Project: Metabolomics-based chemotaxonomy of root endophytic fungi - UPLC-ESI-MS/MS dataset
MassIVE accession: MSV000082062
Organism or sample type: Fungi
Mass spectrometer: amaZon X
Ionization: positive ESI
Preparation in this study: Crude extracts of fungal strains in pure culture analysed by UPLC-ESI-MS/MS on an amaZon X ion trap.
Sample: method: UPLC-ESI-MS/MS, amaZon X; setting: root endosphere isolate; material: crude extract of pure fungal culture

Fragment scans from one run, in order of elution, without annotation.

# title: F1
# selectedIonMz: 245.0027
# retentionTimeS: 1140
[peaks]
172.947 <999>; 120.050 <233>; 217.036 <124>; 202.971 <106>; 201.857 <98>; 227.033 <78>; 233.022 <78>; 184.007 <76>;
170.961 <68>; 200.054 <67>; 221.045 <66>; 202.788 <51>; 226.055 <48>; 242.748 <46>; 218.026 <46>; 216.863 <45>

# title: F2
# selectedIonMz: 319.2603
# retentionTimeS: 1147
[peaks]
301.075 <999>; 283.092 <945>; 231.009 <288>; 284.110 <191>; 302.104 <190>; 267.024 <165>; 257.095 <138>; 249.012 <126>;
299.194 <106>; 265.066 <80>; 217.013 <66>; 188.989 <53>; 255.076 <52>; 205.031 <44>

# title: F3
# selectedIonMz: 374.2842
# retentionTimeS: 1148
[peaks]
356.146 <999>; 346.122 <385>; 357.200 <379>; 347.247 <143>; 175.156 <119>; 200.099 <99>; 262.054 <99>; 176.158 <98>;
177.137 <85>; 344.180 <82>; 170.007 <76>; 250.087 <58>; 351.918 <56>; 137.991 <54>; 332.249 <49>; 304.111 <48>;
182.117 <47>; 355.159 <46>; 174.808 <44>; 326.012 <43>; 358.110 <41>; 331.718 <41>

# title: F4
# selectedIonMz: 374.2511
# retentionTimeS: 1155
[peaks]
356.204 <999>; 346.171 <192>; 357.108 <160>; 170.022 <147>; 355.149 <118>; 200.073 <99>; 175.164 <90>; 135.022 <68>;
347.144 <67>; 205.158 <63>; 189.140 <57>; 370.023 <56>; 352.163 <55>; 357.328 <55>; 352.742 <55>; 347.865 <54>;
183.971 <53>; 363.148 <49>; 288.147 <48>; 213.226 <47>; 236.023 <46>; 263.928 <44>

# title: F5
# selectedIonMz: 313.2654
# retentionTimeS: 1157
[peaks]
257.186 <999>; 109.116 <552>; 123.050 <538>; 149.147 <472>; 255.153 <464>; 219.094 <391>; 137.018 <332>; 267.740 <279>;
182.960 <277>; 269.764 <275>; 237.212 <235>; 239.187 <201>; 151.127 <187>; 266.173 <175>; 305.303 <172>; 258.299 <172>;
178.084 <170>; 295.706 <158>; 138.179 <155>; 297.209 <147>; 248.968 <145>; 301.709 <144>

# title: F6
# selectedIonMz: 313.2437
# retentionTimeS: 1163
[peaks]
257.135 <999>; 295.330 <746>; 272.931 <599>; 266.982 <598>; 269.803 <539>; 295.126 <507>; 217.084 <466>; 236.865 <446>;
294.106 <414>; 296.131 <412>; 152.178 <386>; 219.261 <345>; 311.316 <340>; 100.050 <339>; 109.057 <301>; 311.091 <300>;
111.125 <300>; 238.054 <270>; 144.991 <257>; 163.163 <247>; 287.339 <246>; 174.990 <245>
